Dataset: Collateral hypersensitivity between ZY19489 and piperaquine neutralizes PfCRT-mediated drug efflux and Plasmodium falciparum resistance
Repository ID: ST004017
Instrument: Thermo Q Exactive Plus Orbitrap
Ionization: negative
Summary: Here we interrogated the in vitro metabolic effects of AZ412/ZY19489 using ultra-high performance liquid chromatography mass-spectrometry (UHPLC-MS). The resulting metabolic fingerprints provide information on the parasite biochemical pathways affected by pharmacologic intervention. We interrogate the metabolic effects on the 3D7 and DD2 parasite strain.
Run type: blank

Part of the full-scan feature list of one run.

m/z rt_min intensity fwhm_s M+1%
566.456 17.87 1.6e5 7 34
309.152 17.87 1.1e5 9 -
334.175 17.87 1.0e5 10 17
452.315 17.87 7.8e4 5 -
441.299 17.87 6.5e4 15 -
468.345 17.87 6.4e4 5 25
495.310 17.87 6.2e4 7 -
484.341 17.87 4.8e4 6 43
471.345 17.88 1.1e5 7 31
522.356 17.88 1.0e5 6 34
402.175 17.88 9.7e4 10 -
358.170 17.88 9.4e4 6 -
416.190 17.88 7.8e4 9 21
257.151 17.88 6.2e4 7 -
471.309 17.89 2.8e5 7 25
401.178 17.89 8.0e4 10 -
415.194 17.89 7.1e4 10 -
636.499 17.89 5.9e4 6 39
284.104 17.89 5.8e4 8 -
294.133 17.90 1.2e5 11 -
310.240 17.90 5.1e4 8 -
457.330 17.91 1.5e5 8 26
437.304 17.91 1.2e5 6 24
469.366 17.91 5.5e4 9 29
262.039 17.92 4.7e5 9 -
405.284 17.92 1.4e5 7 19
442.208 17.92 5.8e4 5 -
406.281 17.93 3.2e5 7 17
296.261 17.93 1.1e5 7 21
275.076 17.94 7.7e4 6 -
334.186 17.94 5.0e4 6 -
507.346 17.95 2.8e5 7 28
306.193 17.95 1.4e5 20 -
423.288 17.95 1.3e5 10 26
273.191 17.95 8.0e4 11 -
465.299 17.95 6.0e4 8 24
370.223 17.97 1.9e5 7 16
326.216 17.97 1.1e5 7 20
398.033 17.97 9.7e4 6 -
369.227 17.97 9.3e4 6 -
326.199 17.99 2.5e5 11 -
321.155 17.99 1.6e5 6 12
316.170 17.99 1.0e5 9 21
335.218 17.99 7.9e4 9 -
318.156 18.00 1.1e5 13 14
284.152 18.00 8.5e4 14 -
335.147 18.00 7.3e4 7 -
488.289 18.00 7.0e4 4 27
356.282 18.00 6.1e4 9 -
264.162 18.01 2.4e5 7 16
324.183 18.01 2.0e5 7 17
298.167 18.01 1.6e5 17 17
361.264 18.01 5.8e4 9 -
271.131 18.01 4.9e4 4 -
385.309 18.02 4.7e5 10 23
432.262 18.02 4.9e4 6 23
301.215 18.03 2.2e5 8 18
252.089 18.03 5.5e4 5 -
282.173 18.04 3.9e5 19 16
305.050 18.04 1.2e5 26 -
306.046 18.05 1.6e5 27 -
509.362 18.05 7.2e4 7 28
293.141 18.06 1.5e5 6 18
262.039 18.07 4.7e5 24 -
342.230 18.07 4.4e5 9 22
318.185 18.07 9.8e4 6 21
307.042 18.07 9.2e4 26 -
273.135 18.08 4.8e4 9 -
332.176 18.09 6.7e4 7 -
282.245 18.10 1.3e5 7 18
310.240 18.10 8.6e4 6 -
278.162 18.10 7.9e4 7 -
340.250 18.10 6.6e4 7 -
531.142 18.11 8.6e4 5 21
383.293 18.11 7.9e4 10 22
265.128 18.11 6.1e4 22 -
319.217 18.12 8.7e4 10 -
291.172 18.12 5.9e4 7 -
376.161 18.12 4.9e4 4 -
345.277 18.13 1.1e5 7 -
328.287 18.13 7.3e4 7 23
404.288 18.13 6.8e4 6 -
382.259 18.13 6.6e4 7 -
264.035 18.13 5.8e4 27 -
427.319 18.13 5.1e4 8 -
329.246 18.14 1.2e5 12 19
287.179 18.14 6.4e4 5 -
362.273 18.14 6.0e4 5 -
299.271 18.15 2.8e5 8 24
260.151 18.15 1.2e5 9 17
271.156 18.15 5.7e4 20 -
257.140 18.15 5.5e4 7 -
316.177 18.16 3.7e5 6 18
252.198 18.16 5.9e4 7 -
326.235 18.17 1.5e5 9 25
517.424 18.17 1.0e5 6 29
388.293 18.18 1.5e5 7 -
319.139 18.18 1.3e5 5 -
584.539 18.18 1.2e5 5 34
568.508 18.18 1.1e5 5 30
357.241 18.18 1.0e5 16 25
460.289 18.18 8.2e4 6 48
541.424 18.18 8.1e4 5 34
304.177 18.18 7.5e4 9 -
418.277 18.18 6.2e4 6 -
318.142 18.18 5.6e4 5 -
417.281 18.18 5.2e4 6 -
567.476 18.18 5.0e4 6 -
351.266 18.19 4.6e5 6 20
399.204 18.19 2.1e5 6 25
511.413 18.19 1.7e5 6 29
344.282 18.19 1.2e5 6 -
542.455 18.19 1.0e5 5 33
624.450 18.19 9.9e4 5 39
543.439 18.19 9.2e4 5 30
459.293 18.19 7.4e4 7 -
527.408 18.19 7.2e4 8 42
320.158 18.19 6.2e4 5 -
360.241 18.19 6.0e4 17 -
399.288 18.19 5.5e4 8 -
526.460 18.19 5.5e4 6 -
339.182 18.20 4.5e5 6 22
317.209 18.20 3.0e5 7 15
404.228 18.20 2.4e5 6 17
443.387 18.20 2.3e5 6 24
254.177 18.20 1.5e5 11 -
591.510 18.20 1.5e5 5 33
404.301 18.20 1.5e5 7 21
321.154 18.20 1.4e5 6 -
285.260 18.20 1.4e5 5 -
257.188 18.20 1.3e5 11 16
403.232 18.20 1.2e5 5 -
514.460 18.20 1.1e5 5 36
541.387 18.20 9.7e4 4 -
352.248 18.20 9.6e4 9 -
403.305 18.20 7.7e4 7 -
330.266 18.20 7.7e4 8 -
482.207 18.20 7.7e4 8 -
355.225 18.20 7.4e4 30 -
499.450 18.20 6.2e4 6 -
285.255 18.20 6.1e4 5 -
529.424 18.20 6.0e4 8 38
320.237 18.20 5.5e4 6 -
432.220 18.20 5.5e4 6 -
528.439 18.20 5.2e4 5 -
597.414 18.20 4.8e4 3 -
347.169 18.21 2.7e5 8 -
347.205 18.21 2.7e5 5 13
527.444 18.21 2.6e5 5 33
485.325 18.21 1.7e5 5 25
278.154 18.21 1.3e5 5 -
318.193 18.21 1.2e5 8 -
541.351 18.21 1.0e5 5 24
653.561 18.21 1.0e5 5 38
255.125 18.21 6.0e4 6 -
289.214 18.22 3.2e5 8 18
485.361 18.22 1.1e5 5 29
466.330 18.23 1.6e5 5 28
497.434 18.23 1.3e5 9 30
508.414 18.23 1.0e5 6 36
522.356 18.23 9.8e4 5 26
338.271 18.23 7.8e4 11 -
414.299 18.23 5.5e4 9 -
553.460 18.23 5.1e4 6 -
466.294 18.24 2.5e5 5 27
471.345 18.24 1.9e5 5 28
342.172 18.24 6.7e4 7 -
268.193 18.25 1.8e5 7 -
284.254 18.25 1.4e5 4 -
447.299 18.25 1.2e5 5 32
565.461 18.26 1.7e5 7 32
264.138 18.26 1.6e5 6 -
399.174 18.26 1.1e5 6 -
398.178 18.26 9.5e4 6 -
266.135 18.26 5.8e4 6 -
279.209 18.26 5.8e4 21 -
429.190 18.26 4.9e4 7 -
261.120 18.26 4.8e4 6 -
270.209 18.27 1.4e5 7 -
355.261 18.27 1.3e5 14 21
259.123 18.27 1.1e5 6 -
314.271 18.27 6.4e4 10 -
312.183 18.28 4.6e5 7 -
297.183 18.28 9.1e4 11 -
383.257 18.28 7.6e4 8 23
326.199 18.29 3.1e5 6 -
316.170 18.29 1.6e5 4 21
329.171 18.29 5.9e4 4 -
453.371 18.30 7.1e4 8 -
417.157 18.30 6.0e4 4 -
477.178 18.30 5.0e4 4 -
316.214 18.31 2.5e5 9 -
453.444 18.31 1.3e5 5 27
279.144 18.31 9.0e4 4 -
533.395 18.32 7.3e4 10 -
416.190 18.32 6.0e4 10 -
330.178 18.33 3.3e5 14 10
468.309 18.33 2.5e5 5 27
439.320 18.33 2.3e5 7 22
404.170 18.33 2.1e5 9 -
